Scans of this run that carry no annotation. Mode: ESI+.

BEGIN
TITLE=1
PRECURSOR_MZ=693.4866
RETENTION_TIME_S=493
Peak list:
107.0701 87
123.0839 77
125.0961 211
126.0997 125
153.0880 141
175.1356 90
209.0804 112
211.0920 96
215.1479 87
227.1287 163
249.1651 77
369.3510 77
398.2147 93
407.2996 80
415.2408 80
416.2290 135
444.9706 87
471.3597 77
472.3544 83
483.3842 93
484.3865 77
485.3643 83
643.9302 106
654.4637 103
655.4490 87
690.5210 122
691.4387 1000
691.5116 135
END

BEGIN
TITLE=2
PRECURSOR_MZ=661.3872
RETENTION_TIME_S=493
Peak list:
142.9398 159
174.1605 76
184.9758 79
195.0597 186
221.0782 122
239.0843 357
264.2415 125
266.1029 88
283.1122 134
309.1309 91
310.1258 76
361.2663 125
387.2028 85
497.3747 91
515.3840 101
541.4063 1000
542.4058 439
543.4027 76
557.4019 95
562.9063 79
582.4004 91
616.4478 174
618.9188 119
625.4351 110
650.9760 98
651.4697 134
658.4162 76
659.4723 189
END

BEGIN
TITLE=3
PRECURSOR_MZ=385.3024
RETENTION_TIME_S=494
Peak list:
93.0654 523
100.9694 452
124.1228 500
129.0526 1000
129.0775 452
133.0125 523
135.1165 500
145.1192 452
149.0955 500
177.0745 452
179.0004 571
189.0896 809
189.1580 452
205.1961 476
213.1608 547
214.1634 452
220.9460 547
226.2137 452
245.1282 857
263.1456 547
287.1180 452
321.0709 476
321.2419 452
347.3293 452
367.3306 381
383.2154 381
383.3082 714
END

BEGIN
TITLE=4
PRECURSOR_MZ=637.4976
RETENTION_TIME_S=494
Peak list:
102.0684 72
133.0848 109
139.0738 45
141.1142 64
177.1123 64
179.0722 35
327.2014 38
333.1866 37
340.3689 40
371.2217 32
443.8432 32
515.3908 335
516.3972 59
554.4613 278
555.4695 75
556.4650 64
557.4760 35
559.4182 1000
560.4208 263
561.4226 86
618.5627 33
628.9590 147
629.4616 77
629.9518 35
630.4620 41
634.3066 74
635.3051 123
635.4134 68
END

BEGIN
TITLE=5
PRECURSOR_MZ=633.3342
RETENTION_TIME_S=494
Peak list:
117.0950 83
141.1140 77
184.0765 80
221.1424 65
227.1267 65
263.1263 68
267.0137 77
309.2771 92
341.2588 86
344.2533 74
355.7762 65
357.7928 74
373.0973 105
420.2813 65
493.4058 83
537.4351 209
538.4290 74
554.4618 1000
555.4628 206
582.3882 71
584.9531 71
586.9180 65
594.4294 111
594.9491 65
628.9529 169
629.4504 86
631.2800 74
631.4382 68
END

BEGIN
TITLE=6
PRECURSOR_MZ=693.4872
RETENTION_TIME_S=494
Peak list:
105.0696 248
125.0949 347
143.1048 248
153.0883 238
169.1179 238
227.1284 1000
365.1408 258
397.2179 357
398.2203 733
399.2325 565
415.2352 376
416.2307 574
417.2396 495
437.2064 317
473.1332 456
483.3719 317
484.3651 366
486.3879 258
505.3492 466
634.8926 258
654.4681 258
655.4676 416
656.4681 287
675.3845 277
686.5597 248
687.5237 258
690.5061 376
691.4443 664
END

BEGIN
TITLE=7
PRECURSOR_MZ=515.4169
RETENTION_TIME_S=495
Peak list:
105.0326 349
106.0348 33
111.0459 32
123.0423 63
124.0806 33
141.1116 38
177.0918 1000
178.0915 119
185.1327 48
187.1208 30
200.8674 35
215.1293 32
217.1384 32
217.9507 30
219.2176 30
231.1987 30
233.1860 30
243.1760 30
251.1835 32
260.1419 42
269.7141 36
272.1747 30
290.2256 38
377.1974 295
378.1990 51
420.3749 33
499.2400 39
500.2374 36
END

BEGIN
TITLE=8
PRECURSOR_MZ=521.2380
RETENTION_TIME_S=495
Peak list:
105.0331 609
117.0888 367
117.1144 211
157.1195 203
158.0879 180
159.1421 234
173.1527 672
175.1334 281
175.1536 336
177.0909 180
178.0987 258
185.1368 586
214.1562 539
221.1410 195
231.1951 586
251.2166 187
262.2014 211
269.7179 203
286.2057 203
289.2404 453
311.2939 1000
312.2954 289
313.2953 195
347.2787 250
405.3215 195
483.3628 226
505.4060 617
513.3688 180
END

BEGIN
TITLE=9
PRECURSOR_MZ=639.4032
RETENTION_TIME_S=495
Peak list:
124.0829 38
141.1131 31
155.1024 31
215.1304 38
243.1582 43
321.1172 31
321.2205 29
334.2818 32
342.2090 32
397.1915 37
446.3094 29
450.2578 31
494.7943 34
515.3871 94
538.4280 46
539.4484 33
554.4548 37
556.4691 78
559.4179 1000
560.4225 430
561.4236 126
588.8881 32
594.9360 47
597.4198 31
623.5085 47
628.9470 51
631.4195 32
637.4697 71
END

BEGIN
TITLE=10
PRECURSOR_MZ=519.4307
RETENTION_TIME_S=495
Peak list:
105.0341 94
115.1125 111
117.0924 218
173.1531 280
177.0907 1000
178.0944 174
231.1941 114
232.1974 101
241.2041 109
243.1778 84
289.2394 77
291.2232 133
298.7398 86
301.2170 120
311.3009 113
377.1947 131
399.1756 79
452.8434 75
499.2373 111
500.2345 111
505.4034 84
510.8913 850
511.3940 403
511.8938 86
513.3667 342
513.8719 152
516.2594 195
517.2646 111
END

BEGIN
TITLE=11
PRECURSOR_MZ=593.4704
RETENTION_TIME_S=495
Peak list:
89.0599 48
113.0621 54
124.0829 48
131.0691 58
133.0843 148
135.0887 48
154.0988 48
177.0916 117
177.1147 129
233.0931 69
283.1685 85
420.2446 54
421.2527 56
493.4026 52
494.4111 56
510.4366 319
511.4421 217
512.0662 48
515.3923 1000
516.3927 242
517.2712 50
550.4055 100
569.3184 54
576.4013 48
584.9343 496
585.4313 296
585.9338 79
587.4248 94
END

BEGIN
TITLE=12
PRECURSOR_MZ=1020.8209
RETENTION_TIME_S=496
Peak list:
173.1535 846
183.0825 385
227.1985 404
233.1769 385
255.1599 385
289.2356 1000
348.2895 442
383.3394 423
405.3158 615
463.3666 365
474.2791 404
507.3218 423
551.4088 442
565.3712 385
600.2850 365
679.3585 385
697.5011 461
799.3894 423
829.7781 385
836.6188 423
895.7853 404
920.0891 423
1003.7474 596
1005.7266 481
1016.7686 404
1017.5018 500
1018.5011 539
1018.7041 539
END

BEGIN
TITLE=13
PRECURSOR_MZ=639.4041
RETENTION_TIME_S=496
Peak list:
111.1172 28
129.0662 26
131.0842 31
162.9899 28
171.1328 28
201.1578 26
239.0085 26
254.1134 32
285.2916 27
365.1484 28
369.3547 41
391.1720 33
472.7909 29
515.3857 35
516.4079 41
539.4402 51
540.4286 31
541.9028 32
556.4778 55
559.4188 1000
560.4192 437
561.4240 267
585.9147 28
589.4769 29
596.9292 28
623.5248 37
630.9512 29
636.4282 33
END

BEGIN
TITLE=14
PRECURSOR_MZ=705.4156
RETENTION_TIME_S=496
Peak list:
105.0390 118
142.9408 101
239.0858 259
265.1026 158
273.1694 97
287.1471 140
309.1381 184
310.1327 101
348.7869 110
353.1596 97
365.1382 228
377.3373 101
389.9579 97
541.4053 171
559.4116 97
573.8743 127
582.4888 97
584.5011 110
585.4316 1000
586.4323 500
587.4402 101
601.4319 140
603.4348 123
604.4421 114
620.4206 118
701.4805 149
702.4755 136
703.5789 118
END

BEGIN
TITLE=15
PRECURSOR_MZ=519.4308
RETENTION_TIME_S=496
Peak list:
105.0326 87
115.1122 163
117.0913 192
173.1536 536
175.1301 106
177.0911 788
178.0956 174
214.1546 108
231.1938 246
233.1752 86
241.1986 127
243.1748 138
269.7216 151
270.2250 86
272.1934 165
289.2395 179
298.7385 144
377.1987 127
378.1992 98
499.2292 97
500.2385 90
510.8920 978
511.3966 1000
511.8969 317
513.3715 361
513.8727 266
516.2579 171
517.2635 204
END

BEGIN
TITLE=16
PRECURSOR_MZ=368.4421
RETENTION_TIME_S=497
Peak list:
141.1092 209
169.0868 308
205.1911 154
209.9969 220
226.2614 242
227.1385 264
228.0984 209
241.1927 209
365.1445 209
366.1397 1000
END

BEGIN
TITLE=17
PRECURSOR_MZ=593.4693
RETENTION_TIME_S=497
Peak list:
102.0663 206
135.1002 99
161.1346 103
177.1083 188
205.0508 94
267.1143 94
267.1663 108
282.2437 99
319.0789 103
327.3461 99
462.3784 99
510.4323 135
511.4292 135
512.4437 121
515.3893 1000
516.3959 170
543.3893 166
552.8812 188
553.3571 99
555.3981 135
584.9261 233
585.4319 161
585.9135 108
586.9452 130
587.4125 121
588.4033 170
590.4192 103
591.4193 144
END

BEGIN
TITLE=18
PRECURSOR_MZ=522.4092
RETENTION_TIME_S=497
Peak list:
115.1111 191
117.0920 186
173.1527 413
175.1303 150
177.0906 237
214.1570 214
231.1954 356
233.1749 158
243.1765 188
269.7188 117
270.2233 107
272.6952 132
299.2359 125
301.7194 158
328.2676 127
399.1777 178
405.3207 122
510.8907 1000
511.3931 667
511.8923 277
512.3937 153
513.3705 461
513.8712 288
514.3697 132
519.4004 387
519.9092 570
520.4085 193
END

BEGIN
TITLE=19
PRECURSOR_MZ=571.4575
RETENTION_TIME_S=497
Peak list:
101.0612 222
102.0680 118
117.0870 193
125.0814 113
133.0863 542
177.1100 255
188.1011 118
232.1246 288
265.1784 226
279.2855 123
311.1839 193
341.3378 142
385.3661 179
409.4086 118
421.8416 127
423.3588 198
493.4045 137
528.8948 170
530.8727 170
531.3697 142
562.9151 1000
563.4175 603
563.9181 396
564.4183 170
565.3948 325
568.4461 123
569.4254 137
569.8234 123
END

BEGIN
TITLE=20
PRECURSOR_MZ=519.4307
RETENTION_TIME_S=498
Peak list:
105.0339 152
115.1117 181
117.0911 123
173.1532 288
174.1552 73
177.0911 521
178.0954 112
231.1924 190
233.1746 117
243.1766 133
269.7194 161
289.2365 89
298.7404 102
327.7661 79
328.2626 109
377.1925 121
378.1967 74
499.2307 86
500.2383 101
510.8919 1000
511.3930 578
511.8945 269
512.3974 107
513.3702 252
513.8690 257
514.3742 77
516.2615 117
517.2627 85
END

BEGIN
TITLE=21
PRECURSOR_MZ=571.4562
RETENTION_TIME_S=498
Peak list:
133.0856 1000
134.0922 356
177.1169 322
178.0970 299
201.1182 287
227.1954 276
271.1718 299
287.1582 310
327.7635 276
339.7271 333
443.3111 299
493.4010 391
521.4030 276
529.3932 402
530.4076 287
530.8643 621
531.3464 322
562.9167 988
563.4219 965
563.6184 276
563.9188 483
565.3878 770
565.9045 448
567.7323 276
568.4366 483
569.3989 333
569.4695 276
569.5480 333
END

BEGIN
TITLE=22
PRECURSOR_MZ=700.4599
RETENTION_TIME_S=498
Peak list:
97.0642 33
99.0447 35
105.9293 35
128.1147 32
177.0916 74
227.2008 53
239.0811 40
265.0978 58
277.0969 50
283.1115 42
308.2762 53
326.3001 35
337.1029 71
338.1037 42
377.1962 75
449.3244 47
473.1323 42
513.3895 38
541.4152 53
585.4342 172
586.4732 36
600.9138 38
601.4405 53
603.4449 1000
604.4463 324
605.4520 74
619.4124 179
620.4193 44
END

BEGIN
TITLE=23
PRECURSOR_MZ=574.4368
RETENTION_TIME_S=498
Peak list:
124.0784 134
133.0848 170
133.1041 129
143.1071 140
177.1191 158
199.1017 146
214.1778 129
265.2524 146
295.6871 129
299.1398 129
349.1693 140
421.8354 170
439.7517 164
519.8832 134
528.3926 269
528.8914 409
529.4023 158
531.3834 129
551.3058 129
562.9241 339
563.4185 363
563.9139 158
565.3925 175
565.5505 140
569.3203 140
571.4277 971
571.9295 1000
572.4260 491
END

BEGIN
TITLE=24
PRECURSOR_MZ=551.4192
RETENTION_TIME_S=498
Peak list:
108.0556 42
125.1014 51
133.0850 240
151.1147 44
177.1108 95
210.1093 52
211.0946 81
250.2614 51
305.1564 47
341.3440 56
377.2169 49
380.2818 83
395.8413 44
415.2381 44
463.2509 57
506.3817 128
532.4304 68
539.5025 57
540.9023 382
541.4046 366
541.9046 245
542.4005 90
542.9120 51
543.3774 209
543.8776 98
549.4163 1000
549.6965 44
549.9174 666
END

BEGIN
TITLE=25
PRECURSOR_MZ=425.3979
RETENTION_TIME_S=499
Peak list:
105.0690 176
107.0866 230
109.1014 297
121.1005 266
133.1013 152
135.1157 289
149.1309 219
175.1469 188
177.1653 301
179.1436 199
201.1633 168
205.1945 1000
206.2029 148
207.1758 230
217.1957 324
219.1713 226
219.2084 254
231.2101 184
259.2429 144
269.2343 148
271.2426 176
311.2740 191
329.2842 324
341.2806 152
385.2845 477
386.2866 180
407.3674 367
408.3649 156
END

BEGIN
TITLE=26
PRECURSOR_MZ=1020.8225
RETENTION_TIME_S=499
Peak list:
115.1095 289
117.0893 509
137.1274 193
152.0840 175
159.1370 395
173.1529 1000
174.1538 333
231.1955 667
289.2401 272
309.2788 175
347.2827 526
348.2881 202
365.2963 202
387.2729 211
405.3195 219
519.3121 202
536.3951 175
581.4477 211
585.4432 193
729.4468 202
881.4974 246
927.5995 448
928.6089 202
1005.7407 219
1015.1330 184
1016.6768 263
1017.5068 439
1018.4978 298
END

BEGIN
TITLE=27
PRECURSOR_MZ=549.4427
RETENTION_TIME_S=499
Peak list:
102.0690 124
133.0857 292
196.0973 108
221.1371 140
227.1262 160
245.1412 108
250.2457 100
298.1708 104
341.3131 240
414.7689 100
498.0099 116
500.3375 108
500.8580 104
509.8529 192
511.3993 168
512.3990 244
527.9927 108
530.4075 148
540.8984 1000
541.0164 124
541.4070 664
541.9105 332
543.3785 332
543.8837 184
546.3109 112
546.4390 176
547.3987 172
547.4319 116
END

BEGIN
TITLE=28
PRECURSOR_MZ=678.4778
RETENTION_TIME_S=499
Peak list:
111.0437 57
115.0723 33
133.0865 54
141.1162 50
177.0915 124
201.1170 50
227.2008 74
227.2373 34
228.2034 33
259.1902 34
283.2581 57
337.1046 70
341.2716 98
365.1327 70
371.2235 77
375.2737 36
377.1947 59
581.4604 135
582.4677 51
598.4894 1000
599.4922 365
600.4946 93
603.4421 335
606.7028 34
607.4033 34
663.4155 39
664.4675 48
670.4536 37
END

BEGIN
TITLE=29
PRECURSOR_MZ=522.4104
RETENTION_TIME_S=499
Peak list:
115.1124 376
117.0904 266
173.1546 665
174.1551 223
177.0900 453
214.1538 204
231.1973 296
233.1757 354
269.7207 135
272.1938 175
289.2333 194
298.7413 266
311.2179 135
327.7602 245
400.1796 135
447.3177 128
484.3745 153
510.8928 1000
511.3948 964
511.8902 416
512.3992 197
513.3718 617
513.8734 665
514.3740 329
519.4036 705
519.9082 628
520.4092 435
END

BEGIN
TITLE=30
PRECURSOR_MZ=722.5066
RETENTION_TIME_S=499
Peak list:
105.0343 100
111.0437 44
123.0463 44
145.0999 40
159.1345 44
177.0896 47
179.0933 74
201.0392 44
215.1507 51
227.2026 81
283.2635 67
299.2867 42
302.2183 40
309.2419 40
312.2614 40
349.2249 40
365.1400 61
473.1321 54
625.4811 140
626.5180 116
642.5134 1000
643.5206 380
644.5133 133
645.5314 44
647.4719 193
714.4874 56
716.9412 42
720.4937 42
END

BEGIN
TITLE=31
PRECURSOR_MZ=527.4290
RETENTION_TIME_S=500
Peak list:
124.0783 71
133.0853 143
157.0820 51
177.1127 73
243.1508 45
254.1463 103
265.1584 45
276.1590 69
377.8030 45
392.7511 113
474.8635 45
484.3651 82
486.8463 65
487.3384 96
489.3233 58
493.3859 53
510.3576 45
511.4043 73
518.8910 1000
519.3890 566
519.8881 181
521.3631 245
521.8635 165
522.3652 60
524.3595 338
524.8604 214
525.3718 116
525.8586 58
END

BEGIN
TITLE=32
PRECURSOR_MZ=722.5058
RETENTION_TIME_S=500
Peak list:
89.0605 46
105.0324 78
106.0377 34
109.0997 63
115.0792 43
117.0880 53
137.0972 70
161.1320 35
167.1071 34
177.0888 131
177.1104 56
185.1001 35
203.1278 34
227.2055 40
255.2300 49
283.2622 38
415.2501 44
625.4867 144
626.5063 66
642.5133 1000
643.5162 396
644.5189 47
645.5045 38
647.4720 165
716.9680 60
719.2001 69
720.6243 37
720.7358 38
END

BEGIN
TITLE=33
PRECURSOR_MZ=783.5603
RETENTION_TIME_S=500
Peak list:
87.0420 34
89.0586 39
91.0604 32
107.0823 32
133.0845 34
135.0979 37
177.1087 34
224.1460 34
271.2143 45
291.0728 31
298.7444 37
301.1823 34
302.1802 32
387.2846 32
387.7582 31
410.3785 34
412.2535 32
429.2874 31
564.4493 31
617.3809 31
669.5159 70
686.5404 1000
687.5430 490
688.5416 162
691.4966 645
692.4921 62
707.4650 32
708.4754 41
END

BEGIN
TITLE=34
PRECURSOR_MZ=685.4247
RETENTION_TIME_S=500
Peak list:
96.0483 49
101.0552 49
105.0369 78
177.0910 85
181.1318 57
186.1511 49
189.1250 47
193.0661 49
227.1954 57
255.1665 44
268.1544 53
283.2599 57
301.7138 53
330.8842 44
346.1368 44
370.3064 51
377.2057 44
378.1990 87
380.2430 44
382.7710 59
603.3041 53
603.4432 1000
604.4472 498
605.4524 112
674.4801 49
682.5406 59
683.4190 57
683.4706 49
END

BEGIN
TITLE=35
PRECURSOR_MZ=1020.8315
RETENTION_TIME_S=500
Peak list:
105.0364 286
116.1117 250
117.0909 238
173.1538 274
177.0909 488
231.1948 631
241.1092 286
273.1725 238
309.2752 274
347.2788 250
365.1595 262
405.3155 238
431.3330 238
477.2276 286
521.2076 262
537.3947 238
548.3035 274
645.4537 238
673.4014 262
881.4853 405
896.0107 250
925.5964 250
927.6014 345
928.6364 274
1016.0986 250
1017.4941 1000
1017.6533 440
1018.7531 464
END

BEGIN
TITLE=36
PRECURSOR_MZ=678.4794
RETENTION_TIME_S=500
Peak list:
101.0612 60
105.0333 101
107.0864 60
121.1001 62
125.0947 68
177.0889 470
178.0948 68
227.1987 136
285.7213 79
337.1051 212
341.2735 367
365.1375 188
371.2230 90
377.1965 166
378.2014 128
474.3610 65
505.2410 84
525.3782 68
541.3765 73
542.3726 73
581.4612 177
582.4689 73
598.4877 1000
599.4933 459
600.5000 95
603.4442 478
613.3860 71
663.4090 139
END

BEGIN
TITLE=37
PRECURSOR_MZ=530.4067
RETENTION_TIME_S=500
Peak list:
102.0650 120
117.0885 131
124.0823 104
133.0865 303
141.1138 151
177.1138 179
199.1241 203
255.1643 112
377.2018 135
395.2363 112
395.7265 112
421.2515 120
484.3614 227
484.8661 139
486.8524 127
493.3877 127
513.3939 127
518.8900 490
519.3914 618
519.8912 299
519.9375 131
520.3960 143
521.3654 434
521.8810 295
527.4030 1000
527.9041 889
528.4070 347
528.9033 131
END

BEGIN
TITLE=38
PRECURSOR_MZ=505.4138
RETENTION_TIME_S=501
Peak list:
125.0859 85
133.0852 215
141.1129 96
142.0886 104
273.1660 85
287.1784 85
315.2478 85
362.2204 163
373.2084 89
373.7194 96
382.8100 89
386.2330 85
391.8130 89
399.8228 89
462.3613 89
464.7841 100
464.8334 107
467.8194 133
468.3614 85
488.3731 89
496.8758 1000
497.3763 1000
497.8816 274
498.3755 126
498.8863 100
499.3536 715
499.8528 211
500.3585 115
END

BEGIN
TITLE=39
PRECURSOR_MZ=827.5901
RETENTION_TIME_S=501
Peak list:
117.0910 46
133.0856 46
142.1052 43
147.0752 41
157.1195 41
211.1683 43
215.1285 43
253.1160 43
263.9071 39
324.3208 52
397.2548 41
407.3114 41
427.3126 46
495.3781 43
599.4457 35
730.5691 1000
731.5684 661
732.5748 232
735.5226 965
735.9195 31
736.5162 178
737.2700 39
782.0565 54
785.3738 39
810.5134 66
824.4449 52
824.5617 37
825.5761 35
END

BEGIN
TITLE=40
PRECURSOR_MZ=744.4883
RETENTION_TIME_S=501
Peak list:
110.0675 19
131.0091 17
169.1980 19
212.2415 16
214.1516 16
227.1979 28
234.1889 19
256.9800 17
267.1533 30
369.2743 19
444.5175 19
585.4296 16
601.4233 16
628.5063 16
629.4571 139
642.5247 25
644.5175 26
647.3696 21
647.4713 1000
648.4729 300
649.4748 64
651.4960 20
662.9128 16
663.4545 49
664.4597 28
739.4904 20
742.6066 25
742.9871 16
END

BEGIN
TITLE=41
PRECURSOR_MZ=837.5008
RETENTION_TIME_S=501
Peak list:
133.0835 60
151.0341 81
177.1114 78
203.1052 72
227.2060 69
250.2017 69
257.0087 60
266.1015 60
301.2065 60
330.7361 66
405.3018 114
537.7499 63
647.4174 69
673.4910 96
717.5144 1000
718.5147 506
719.5135 160
733.5143 81
735.5157 139
736.5238 430
736.8652 63
737.5291 325
738.5343 120
749.4080 87
757.5688 78
806.8075 69
834.3991 105
835.5890 151
END

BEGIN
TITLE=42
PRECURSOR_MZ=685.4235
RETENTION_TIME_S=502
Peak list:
105.0317 208
111.0414 208
123.0397 208
152.1061 219
178.0864 229
227.1265 208
227.1950 229
239.1283 302
245.1422 208
250.2583 219
319.1783 219
322.2510 208
345.1353 208
349.2362 229
378.1911 302
383.3275 240
431.2836 208
432.3619 365
442.8257 240
481.3933 208
484.3773 208
603.4476 1000
604.4490 427
605.4523 208
606.4484 208
652.4825 250
682.9749 219
683.5466 229
END

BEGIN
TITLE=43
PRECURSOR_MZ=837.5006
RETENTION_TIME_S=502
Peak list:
101.0572 103
111.0417 108
116.0796 108
133.1018 118
161.1220 108
233.1738 108
283.1110 153
287.1457 123
297.2892 108
299.1019 108
625.4943 113
673.4763 123
717.5113 1000
718.5099 660
719.5167 118
734.5052 118
735.5246 286
736.5250 552
736.6118 163
737.5330 458
738.5371 177
749.3882 123
751.4033 163
778.5765 118
779.5565 118
834.6185 163
834.6954 108
835.5734 315
END

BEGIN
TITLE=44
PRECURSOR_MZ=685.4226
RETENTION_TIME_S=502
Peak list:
135.0840 342
157.1219 260
177.0903 521
177.1167 315
184.1357 260
185.0839 329
227.1296 274
229.0873 260
256.2125 260
324.3136 274
341.2643 260
342.2713 274
345.1331 274
377.2908 288
388.2321 274
421.3580 260
429.2525 1000
496.3875 329
497.3869 425
511.2565 260
525.1140 260
537.5079 260
543.3754 329
604.4511 329
619.2646 274
645.9005 356
667.4866 438
683.4454 438
END

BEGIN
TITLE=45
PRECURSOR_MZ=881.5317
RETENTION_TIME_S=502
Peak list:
177.0928 223
279.2323 190
283.1831 256
292.2170 165
311.1347 165
369.7979 165
385.3309 173
397.1910 173
437.2663 165
457.3347 165
457.3644 165
466.3799 190
497.3802 182
675.4720 190
707.8354 190
719.5096 182
749.4079 504
749.4506 421
761.5352 851
762.5480 818
763.5547 364
772.8708 297
780.5540 942
781.5477 1000
782.5474 322
787.5425 190
793.4375 388
794.4180 240
END

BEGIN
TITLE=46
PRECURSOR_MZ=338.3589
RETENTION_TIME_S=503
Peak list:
115.1134 216
117.0606 216
122.1020 250
123.1191 466
128.1045 466
134.0969 273
135.1187 261
142.1233 216
149.1294 227
156.1391 239
157.1419 239
193.2043 239
198.1837 352
207.2130 375
212.2011 409
212.2473 227
213.2013 489
247.2438 273
265.1359 273
268.2606 273
268.2854 261
282.2839 250
303.3031 1000
304.3080 307
316.0391 250
321.3122 1000
322.3202 557
336.2256 239
END

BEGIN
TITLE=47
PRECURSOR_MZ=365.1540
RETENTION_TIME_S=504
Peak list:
105.0410 913
150.0315 869
173.1334 826
219.2146 826
241.2205 913
243.0961 1000
251.1272 913
END

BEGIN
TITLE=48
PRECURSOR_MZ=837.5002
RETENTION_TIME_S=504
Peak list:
111.1129 271
125.1059 314
142.0768 286
177.0936 343
220.0838 357
233.1647 600
239.0864 286
261.1497 300
265.0970 343
316.1557 271
365.1331 286
390.1973 271
427.3003 286
449.3301 271
493.2697 314
547.8802 314
619.8240 314
634.8674 300
655.9626 329
717.5115 1000
718.5151 371
719.5192 300
735.5215 629
736.5272 557
737.5349 657
738.5270 400
757.5709 457
835.5970 543
END

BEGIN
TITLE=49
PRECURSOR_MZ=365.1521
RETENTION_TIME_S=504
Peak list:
107.0721 909
124.0784 1000
137.1368 954
149.0226 909
165.1060 954
233.0798 863
END

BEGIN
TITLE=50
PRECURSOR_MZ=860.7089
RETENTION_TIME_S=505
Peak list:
123.0464 280
133.0812 294
175.1300 441
177.1088 309
219.1175 368
221.1381 338
227.2029 353
228.2076 324
253.2995 383
277.2096 280
297.3202 294
318.1669 368
353.2194 353
369.1484 280
398.2502 338
412.3628 280
502.2520 309
599.2728 294
727.4404 309
735.5438 324
736.5377 383
743.8276 338
809.5829 309
843.6531 1000
844.6307 456
857.5628 324
858.1594 309
858.6464 618
END

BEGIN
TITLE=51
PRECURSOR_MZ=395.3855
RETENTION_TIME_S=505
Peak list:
105.0700 211
107.0877 185
117.0691 166
121.1011 98
123.1178 128
133.1037 264
135.1210 132
141.1599 124
145.1022 581
147.1159 155
149.0220 128
151.1465 128
157.1035 332
159.1196 268
160.1246 162
173.1307 275
185.1288 136
199.1462 196
227.1810 166
247.2453 147
253.0590 113
255.2120 106
275.2757 196
281.1747 140
311.2680 106
339.2949 128
393.2203 143
393.2961 1000
END

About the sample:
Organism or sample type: Homo sapiens
MS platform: maXis
Material: skin swab
Title: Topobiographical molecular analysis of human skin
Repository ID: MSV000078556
